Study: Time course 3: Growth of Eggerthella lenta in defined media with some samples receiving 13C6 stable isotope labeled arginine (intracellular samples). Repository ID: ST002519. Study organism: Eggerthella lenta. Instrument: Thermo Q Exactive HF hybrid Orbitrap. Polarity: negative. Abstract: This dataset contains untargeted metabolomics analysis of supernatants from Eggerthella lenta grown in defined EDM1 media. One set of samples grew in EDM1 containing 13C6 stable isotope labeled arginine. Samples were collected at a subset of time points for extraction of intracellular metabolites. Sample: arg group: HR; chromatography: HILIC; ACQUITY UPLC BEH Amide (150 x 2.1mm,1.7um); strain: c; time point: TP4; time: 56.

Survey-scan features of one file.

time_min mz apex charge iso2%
1.33 398.8867 1.6e5 - -
1.33 264.9346 1.5e5 - -
1.33 154.9738 1.3e5 - -
1.33 411.8551 1.0e5 - -
1.33 290.8992 8.9e4 - -
1.33 403.8838 7.4e4 - -
1.33 115.0401 6.6e4 - -
1.33 479.8687 4.2e4 - -
1.33 452.8498 4.1e4 - -
1.33 152.9781 3.8e4 - -
1.33 472.8347 3.2e4 - -
1.33 435.8939 3.0e4 - -
1.33 214.9262 2.5e4 - -
1.33 86.9864 1.6e4 - -
1.34 238.8584 1.6e5 - -
1.34 333.8387 1.5e5 - -
1.34 112.6480 1.3e5 - -
1.34 335.8357 8.4e4 - -
1.34 90.9878 6.7e4 - -
1.34 347.8896 6.2e4 - -
1.34 351.8437 5.7e4 - -
1.34 314.8791 5.2e4 - -
1.34 341.8982 4.9e4 - -
1.34 93.0080 4.9e4 - -
1.34 353.8406 4.5e4 - -
1.34 192.9328 4.4e4 - -
1.34 342.8968 4.3e4 - -
1.34 129.9364 4.1e4 - -
1.34 301.9170 3.9e4 - -
1.34 413.8518 3.7e4 - -
1.34 275.8243 3.6e4 - -
1.34 104.9290 3.5e4 - -
1.34 371.9009 2.8e4 - -
1.34 214.0816 2.4e4 - -
1.34 195.8110 2.3e4 - -
1.34 353.8962 2.1e4 - -
1.35 240.8556 9.2e4 - -
1.35 248.8872 5.4e4 - -
1.35 202.9982 4.1e4 - -
1.35 377.0342 4.0e4 - -
1.35 190.9747 3.6e4 - -
1.35 303.9137 3.6e4 - -
1.35 283.8562 3.0e4 - -
1.35 406.8472 2.9e4 - -
1.35 179.1247 2.4e4 - -
1.36 404.8467 4.0e4 - -
1.36 101.9810 2.2e4 - -
1.36 250.8845 1.4e4 - -
1.38 343.8676 3.1e4 - -
1.38 146.9727 2.8e4 - -
1.38 293.8851 2.5e4 - -
1.38 237.9032 1.9e4 - -
1.38 234.7615 1.7e4 - -
1.39 212.1304 3.8e4 - -
1.39 328.2318 3.4e4 - -
1.39 236.0963 1.9e4 - -
1.39 291.8989 1.5e4 - -
1.39 317.9297 1.4e4 - -
1.39 286.0336 1.3e4 - -
1.40 103.9766 2.2e4 - -
1.40 131.0543 2.2e4 - -
1.40 157.8719 2.1e4 - -
1.40 117.9191 1.8e4 - -
1.40 142.9443 1.8e4 - -
1.40 113.0245 1.4e4 - -
1.41 199.0977 1.8e4 - -
1.42 214.1451 9.9e4 - -
1.42 201.0770 1.6e4 - -
1.42 257.1400 1.3e4 - -
1.43 287.0227 3.2e4 - -
1.43 163.0249 1.9e4 - -
1.45 172.0405 1.1e5 1 -
1.45 190.8814 4.0e4 - -
1.45 351.8678 2.7e4 - -
1.45 136.8946 1.7e4 - -
1.45 212.0872 1.7e4 - -
1.45 194.0825 1.6e4 - -
1.45 237.9306 1.5e4 - -
1.45 270.9431 1.3e4 - -
1.45 229.9161 1.3e4 - -
1.46 349.8676 1.2e5 - -
1.46 318.0446 4.8e4 - -
1.46 127.0402 4.1e4 - -
1.46 190.8783 4.0e4 - -
1.46 182.8966 3.9e4 - -
1.46 231.8679 3.0e4 - -
1.46 172.0253 3.0e4 - -
1.46 185.9475 2.9e4 - -
1.46 159.1028 2.6e4 - -
1.46 231.9449 2.0e4 - -
1.46 150.9345 2.0e4 - -
1.46 173.1045 1.8e4 - -
1.46 112.0041 1.7e4 - -
1.46 218.9737 1.6e4 - -
1.46 242.8997 1.6e4 - -
1.46 204.0515 1.6e4 - -
1.46 94.9266 1.5e4 - -
1.46 156.0303 1.4e4 - -
1.46 269.1398 1.3e4 - -
1.47 152.9864 1.7e5 - -
